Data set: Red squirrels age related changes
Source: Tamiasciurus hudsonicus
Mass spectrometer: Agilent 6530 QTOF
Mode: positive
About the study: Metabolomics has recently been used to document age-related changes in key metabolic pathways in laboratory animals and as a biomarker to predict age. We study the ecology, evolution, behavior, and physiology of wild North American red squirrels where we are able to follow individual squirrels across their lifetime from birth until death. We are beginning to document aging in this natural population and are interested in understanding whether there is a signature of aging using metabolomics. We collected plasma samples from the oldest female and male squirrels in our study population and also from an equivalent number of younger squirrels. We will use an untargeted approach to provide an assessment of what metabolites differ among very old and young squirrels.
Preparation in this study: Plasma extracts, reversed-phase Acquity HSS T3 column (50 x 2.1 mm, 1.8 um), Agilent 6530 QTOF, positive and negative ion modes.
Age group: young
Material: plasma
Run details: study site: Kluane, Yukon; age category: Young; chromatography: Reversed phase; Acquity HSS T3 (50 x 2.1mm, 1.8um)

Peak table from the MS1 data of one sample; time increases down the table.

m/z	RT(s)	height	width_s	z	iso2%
910.144	1112	7.1e3	7	3	-
569.213	1112	6.8e3	10	-	-
462.267	1112	2.2e4	9	-	-
554.248	1112	2.1e4	9	1	-
572.227	1112	3.6e3	9	-	-
307.192	1112	3.2e3	22	-	-
516.294	1113	1.6e4	8	1	12
585.231	1113	1.2e4	4	-	-
515.226	1113	7.3e3	5	-	-
519.260	1113	6.0e3	5	1	-
285.104	1113	5.6e3	5	-	-
586.245	1113	4.6e3	3	-	-
510.271	1113	4.4e3	6	1	-
357.204	1114	5.0e3	12	-	-
254.084	1114	3.8e3	5	-	-
479.265	1114	3.4e3	7	-	-
401.198	1115	4.5e3	5	1	-
295.110	1115	3.3e3	5	-	-
313.092	1115	1.1e4	5	1	-
419.208	1115	6.1e3	5	1	-
491.138	1115	4.1e3	5	1	-
285.190	1116	1.4e4	4	1	-
261.185	1116	9.7e3	6	1	-
818.503	1116	6.0e3	4	1	-
851.398	1116	4.8e3	4	1	29
738.425	1116	3.6e3	4	1	-
521.172	1116	3.3e3	5	-	-
475.169	1116	3.2e3	5	-	-
332.241	1116	8.9e3	4	-	-
616.422	1116	4.0e3	4	1	-
386.290	1116	3.2e3	7	-	-
315.216	1117	1.3e4	5	1	-
213.185	1117	5.9e3	4	1	-
189.103	1119	3.7e3	4	-	-
271.109	1119	2.1e4	5	1	33
189.106	1119	3.8e3	3	-	-
249.131	1119	3.3e3	3	-	-
209.118	1120	9.5e3	5	1	-
327.213	1120	5.0e3	5	-	-
181.158	1121	7.8e3	5	-	-
456.331	1121	6.1e3	5	1	-
293.178	1121	3.4e3	3	-	-
199.170	1121	1.4e4	5	1	-
239.164	1121	1.1e4	5	1	-
223.170	1121	4.0e3	5	-	-
263.163	1122	3.5e3	3	-	-
163.148	1122	3.3e3	5	-	-
530.276	1123	7.6e3	5	1	-
309.205	1124	5.8e3	7	-	-
278.178	1125	5.3e3	9	-	-
369.195	1126	3.7e3	4	1	-
333.207	1126	3.3e3	14	-	-
155.143	1126	1.3e4	5	1	-
697.305	1126	9.2e3	9	1	-
187.080	1126	3.8e3	5	-	-
317.202	1126	3.6e3	7	-	-
477.298	1127	6.0e3	5	1	-
492.273	1127	5.1e3	6	1	-
352.231	1127	3.9e3	5	-	-
470.292	1127	3.4e3	9	1	-
277.178	1127	2.1e4	6	-	-
215.165	1127	9.0e3	5	1	-
450.228	1127	4.0e3	6	1	-
349.229	1128	3.5e3	3	-	-
342.264	1129	4.1e3	7	-	-
251.165	1130	1.3e4	4	1	-
325.322	1130	9.2e3	5	1	-
463.271	1130	5.9e3	6	1	-
195.104	1130	3.9e3	9	-	-
291.158	1130	1.4e4	5	1	-
128.988	1130	6.8e3	302	-	-
521.273	1130	5.6e3	5	1	28
351.216	1131	1.5e4	6	-	-
354.263	1131	5.6e3	4	-	-
311.221	1131	4.8e3	7	1	-
367.245	1132	4.8e3	40	1	-
329.232	1132	4.5e3	4	-	-
158.998	1134	1.1e4	52	-	-
198.185	1134	7.2e3	5	-	-
253.178	1134	6.7e3	6	1	-
261.149	1134	4.3e3	6	1	-
220.168	1134	4.1e3	5	-	-
237.148	1135	1.1e4	7	1	-
213.185	1135	4.2e3	6	-	-
184.987	1135	7.7e3	138	-	-
215.164	1135	3.6e3	7	-	-
349.232	1135	3.4e3	3	-	-
116.986	1136	4.5e3	71	-	-
437.207	1136	3.6e3	6	1	-
371.220	1136	7.7e3	6	1	-
223.170	1137	3.8e3	8	-	-
355.243	1138	4.6e3	5	-	-
301.237	1140	1.8e4	5	1	-
309.663	1140	5.4e3	6	2	-
404.333	1140	5.3e3	7	-	-
257.176	1140	3.7e3	7	1	-
279.159	1141	2.0e4	5	1	-
602.351	1141	8.0e3	6	1	13
244.228	1141	8.7e3	5	1	-
311.158	1141	6.8e3	5	-	-
144.586	1141	6.1e3	5	-	-
121.100	1141	5.9e3	6	1	-
142.967	1141	4.1e3	53	-	-
135.117	1142	2.1e4	5	1	-
153.128	1142	1.7e4	5	1	-
95.086	1142	4.2e3	6	-	-
151.149	1142	3.9e3	5	-	-
83.086	1142	3.4e3	5	-	-
149.132	1142	3.3e3	5	-	-
339.215	1142	1.7e4	5	1	-
299.221	1142	5.2e3	4	-	-
477.299	1142	4.3e3	5	-	-
109.102	1142	3.6e3	5	-	-
450.265	1143	3.9e3	5	1	-
335.220	1143	6.2e3	17	-	-
412.307	1143	5.7e3	5	1	-
461.317	1144	3.7e3	5	1	-
519.330	1145	1.2e4	5	1	-
479.336	1145	1.0e4	5	1	-
143.961	1145	8.7e3	138	-	-
958.659	1145	5.6e3	7	3	-
319.197	1145	5.5e3	5	-	-
333.236	1145	4.6e3	5	-	-
275.165	1145	3.6e3	5	-	-
517.245	1145	3.6e3	5	1	-
403.250	1145	4.3e3	5	-	-
221.154	1145	3.4e3	7	-	-
351.219	1146	5.6e3	6	1	-
437.217	1146	4.3e3	6	1	-
958.490	1146	3.8e3	6	3	-
303.231	1146	4.2e3	10	1	-
265.179	1147	1.1e4	7	1	-
225.185	1147	4.2e3	6	-	-
395.206	1147	1.4e4	5	1	-
355.222	1147	5.3e3	4	-	-
387.287	1147	4.6e3	7	1	-
390.246	1147	3.4e3	4	-	-
445.292	1148	3.8e3	4	1	-
333.231	1148	3.3e3	3	-	-
277.181	1149	4.0e3	6	-	-
552.259	1149	3.9e3	4	1	-
512.334	1149	3.8e3	6	-	-
351.248	1150	6.1e3	3	1	-
145.955	1150	3.7e3	107	-	-
97.970	1151	5.2e3	16	-	-
419.212	1151	5.2e3	5	1	-
370.295	1151	4.9e3	5	-	-
461.258	1151	4.2e3	6	-	-
186.983	1151	3.4e3	74	-	-
394.295	1151	4.5e3	5	1	-
321.208	1151	3.5e3	4	-	-
301.145	1152	5.6e3	5	1	-
343.295	1153	1.5e4	5	1	-
225.148	1153	8.7e3	3	1	-
365.276	1153	5.7e3	3	-	-
291.161	1153	5.6e3	6	-	-
634.263	1153	4.2e3	5	1	-
344.296	1153	3.4e3	6	-	-
319.225	1153	4.0e3	6	1	-
681.310	1154	5.9e3	8	1	-
391.281	1154	4.2e3	4	1	-
369.206	1154	3.3e3	9	1	-
413.266	1155	7.8e3	5	1	-
474.229	1155	3.7e3	5	-	-
273.148	1155	4.0e3	4	-	-
295.227	1156	1.1e4	5	-	-
337.232	1156	8.8e3	13	-	-
209.190	1157	2.0e4	5	1	-
223.205	1157	1.8e4	5	1	-
135.117	1157	1.2e4	5	-	-
153.127	1157	9.9e3	5	1	-
277.216	1157	6.5e3	4	1	-
313.236	1157	5.6e3	6	-	-
311.157	1157	4.6e3	5	-	-
144.586	1157	3.7e3	5	-	-
351.246	1157	6.3e3	4	1	-
244.226	1157	4.5e3	5	1	-
395.205	1158	1.9e4	5	1	6
355.219	1158	7.9e3	4	-	-
373.231	1158	6.8e3	4	-	-
357.207	1158	5.4e3	5	1	-
97.972	1158	3.8e3	6	-	-
387.221	1159	5.6e3	5	-	-
211.134	1159	3.3e3	3	-	-
233.189	1161	3.9e3	4	-	-
319.224	1161	3.2e3	8	-	-
281.173	1162	1.4e4	4	1	-
359.220	1162	6.6e3	5	1	-
241.181	1162	5.4e3	4	-	-
335.255	1162	1.7e4	4	1	-
299.164	1162	6.7e3	3	-	-
317.245	1162	4.9e3	4	1	-
304.232	1163	9.4e3	5	-	-
305.240	1163	4.5e3	6	-	-
775.838	1163	1.0e4	8	-	-
997.091	1164	2.0e4	12	-	-
776.065	1164	1.5e4	6	-	-
285.242	1164	1.1e4	4	-	-
776.396	1164	7.4e3	12	-	-
776.514	1164	4.5e3	7	-	-
776.176	1165	1.4e4	11	-	-
303.251	1165	4.4e3	5	-	-
976.915	1165	3.8e3	9	-	-
754.600	1165	3.2e3	6	-	-
873.320	1165	2.2e4	11	-	-
998.078	1165	1.9e4	12	-	-
873.444	1165	1.4e4	12	-	-
753.836	1165	1.2e4	12	-	-
873.568	1165	9.0e3	9	-	-
316.231	1165	5.7e3	5	-	-
665.373	1165	5.1e3	5	1	-
776.504	1165	4.8e3	7	-	-
457.257	1165	3.8e3	6	-	-
972.076	1165	3.8e3	5	1	-
974.915	1165	3.5e3	13	-	-
423.204	1165	3.5e3	13	-	-
969.922	1166	1.7e4	12	-	-
872.580	1166	1.7e4	10	-	-
775.958	1166	1.4e4	12	3	-
439.235	1166	1.3e4	5	-	-
137.060	1166	1.1e4	5	1	-
456.262	1166	8.2e3	5	-	-
263.201	1166	5.7e3	4	-	-
972.507	1166	4.9e3	12	-	-
754.498	1166	4.2e3	13	-	-
974.788	1166	3.7e3	5	-	-
754.057	1166	1.6e4	9	-	-
776.069	1166	1.6e4	10	-	-
848.680	1166	1.6e4	12	-	-
998.219	1166	1.2e4	9	-	-
977.059	1166	3.5e3	9	-	-
972.776	1166	3.5e3	9	-	-
847.818	1167	2.1e4	12	-	-
400.306	1167	2.1e4	5	1	-
754.166	1167	1.4e4	11	-	-
970.059	1167	1.1e4	6	-	-
848.807	1167	9.8e3	6	-	-
754.385	1167	7.0e3	12	-	-
848.923	1167	6.0e3	14	-	-
873.831	1167	3.4e3	4	-	-
753.726	1167	5.5e3	11	-	-
775.736	1167	5.4e3	7	-	-
753.946	1168	1.4e4	12	3	-
974.771	1168	3.9e3	5	-	-
529.313	1168	3.5e3	6	1	-
307.156	1168	2.1e4	6	1	-
389.200	1168	9.3e3	6	1	-
299.202	1168	9.1e3	5	1	-
406.224	1168	5.5e3	7	-	-
972.651	1168	3.6e3	4	-	-
848.801	1169	8.6e3	3	-	-
207.102	1169	4.8e3	6	-	-
427.151	1169	3.5e3	6	-	-
972.639	1169	3.8e3	14	-	-
271.135	1170	1.2e4	5	1	-
277.182	1170	7.5e3	5	1	-
335.226	1170	5.6e3	6	-	-
630.328	1170	3.3e3	7	1	-
438.321	1171	4.4e3	6	-	-
331.190	1171	1.5e4	5	1	-
309.207	1171	1.5e4	5	1	-
873.709	1171	3.3e3	3	-	-
632.341	1172	3.5e3	5	-	-
413.266	1173	7.5e3	5	1	-
399.203	1173	3.2e3	12	1	-
534.317	1174	1.4e4	5	1	20
97.969	1174	4.2e3	62	-	-
338.265	1175	6.2e3	4	-	-
317.236	1175	5.1e3	4	-	-
458.347	1176	1.1e4	5	1	-
321.206	1176	6.6e3	6	1	-
289.178	1177	8.4e3	5	1	-
339.250	1177	4.2e3	4	-	-
249.183	1177	3.3e3	5	-	-
295.200	1178	5.5e3	4	-	-
263.164	1178	1.4e4	5	1	-
231.137	1178	8.7e3	5	1	-
167.011	1178	4.0e3	4	-	-
536.334	1179	6.5e3	6	1	-
333.207	1179	5.7e3	20	-	-
265.178	1179	5.0e3	13	-	-
558.317	1179	3.4e3	6	1	-
298.272	1180	4.9e3	5	-	-
237.184	1180	3.6e3	5	-	-
371.205	1180	1.9e4	5	1	-
331.214	1180	3.5e3	4	-	-
983.679	1181	1.0e4	3	1	26
435.200	1181	9.6e3	5	1	-
798.218	1181	7.0e3	4	-	-
565.306	1181	4.2e3	5	1	-
271.136	1181	4.0e3	5	-	-
842.481	1183	6.9e3	5	-	-
902.950	1183	3.5e3	4	-	-
295.227	1183	2.2e4	4	1	-
277.215	1183	1.6e4	4	1	-
176.096	1183	8.1e3	4	-	-
663.409	1183	3.4e3	2	-	-
606.341	1184	6.7e3	7	1	-
872.835	1185	4.5e3	5	-	-
396.311	1185	6.1e3	5	1	-
333.204	1185	4.8e3	5	-	-
455.316	1186	5.6e3	5	1	-
331.191	1186	1.6e4	4	-	-
513.320	1186	1.5e4	5	1	-
291.195	1186	1.2e4	5	1	17
872.705	1186	3.2e3	4	-	-
479.335	1187	4.4e3	5	1	-
872.827	1187	4.3e3	10	-	-
346.204	1187	3.9e3	5	-	-
359.207	1187	7.2e3	3	1	-
227.200	1187	6.1e3	5	-	-
594.386	1187	4.7e3	6	1	-
341.227	1187	4.7e3	5	-	-
267.194	1188	8.7e3	5	1	-
399.201	1188	6.7e3	8	1	-
359.212	1188	6.5e3	9	-	-
315.233	1188	5.7e3	4	-	-
311.220	1188	5.9e3	5	-	-
281.175	1188	4.5e3	6	-	-
339.244	1188	3.5e3	5	-	-
902.949	1188	3.3e3	2	-	-
435.200	1189	2.1e4	5	-	-
430.246	1189	3.9e3	5	1	-
646.309	1189	3.3e3	4	1	-
237.185	1189	5.4e3	5	-	-
229.180	1189	3.5e3	5	-	-
251.165	1190	1.1e4	3	1	-
337.234	1191	1.7e4	4	1	-
235.170	1191	1.2e4	6	1	-
221.153	1191	6.6e3	5	-	-
969.491	1191	4.0e3	4	-	-
372.312	1192	1.8e4	5	1	-
499.304	1192	1.2e4	4	1	-
263.161	1192	1.0e4	5	-	-
323.120	1192	4.9e3	5	-	-
342.246	1192	4.4e3	6	-	-
283.128	1192	3.7e3	4	-	-
95.085	1192	3.7e3	5	-	-
648.436	1192	9.0e3	6	1	-
606.345	1192	5.8e3	5	1	-
395.207	1192	5.6e3	6	1	-
241.179	1192	4.6e3	6	-	-
159.573	1192	4.3e3	5	-	-
848.067	1192	4.3e3	9	2	-
648.430	1193	1.0e4	6	1	-
305.175	1193	6.4e3	7	1	-
158.999	1194	8.4e3	19	-	-
251.200	1195	1.4e4	4	-	-
303.158	1196	1.9e4	5	1	-
257.212	1197	4.2e3	5	-	-
281.175	1197	3.5e3	4	-	-
311.120	1198	8.9e3	5	1	-
265.179	1198	6.8e3	7	-	-
264.129	1198	5.8e3	4	-	-
296.221	1198	4.4e3	5	-	-
323.130	1198	4.3e3	5	-	-
167.143	1198	4.3e3	5	-	-
280.101	1198	4.0e3	5	-	-
321.126	1198	4.0e3	5	-	-
185.153	1198	7.9e3	5	-	-
587.358	1198	4.3e3	5	1	-
301.179	1199	6.9e3	4	-	-
351.218	1199	4.3e3	8	-	-
295.198	1200	5.3e3	4	-	-
401.232	1200	6.6e3	5	1	-
194.090	1200	5.0e3	4	-	-
367.242	1200	3.3e3	14	-	-
434.173	1200	3.2e3	5	-	-
331.214	1201	7.4e3	5	1	-
433.177	1201	5.5e3	6	-	-
351.224	1201	5.3e3	4	-	-
193.159	1201	5.1e3	5	-	-
719.418	1201	4.4e3	6	1	-
375.250	1201	4.1e3	6	-	-
463.340	1201	7.7e3	5	-	-
366.249	1201	6.4e3	5	-	-
961.697	1202	1.8e4	4	1	25
565.305	1202	1.7e4	5	1	11
339.251	1202	9.5e3	5	1	-
445.331	1202	8.1e3	5	1	-
622.307	1202	4.2e3	5	-	-
379.247	1202	3.4e3	9	1	-
299.258	1202	3.3e3	6	-	-
606.335	1202	7.5e3	5	1	18
299.122	1202	3.2e3	6	-	-
309.201	1203	3.5e3	3	-	-
596.284	1204	1.1e4	4	-	-
281.175	1204	4.6e3	3	-	-
285.209	1204	4.2e3	5	-	-
519.261	1204	2.1e4	5	1	8
741.492	1204	8.4e3	6	1	-
514.301	1205	4.5e3	4	1	-
189.164	1205	3.6e3	5	-	-
249.186	1206	1.3e4	5	1	-
330.248	1206	1.3e4	5	-	-
356.278	1206	5.4e3	3	-	-
289.179	1206	1.7e4	6	-	-
249.184	1206	1.3e4	6	1	-
221.154	1206	5.6e3	8	1	-
193.158	1206	4.0e3	5	-	-
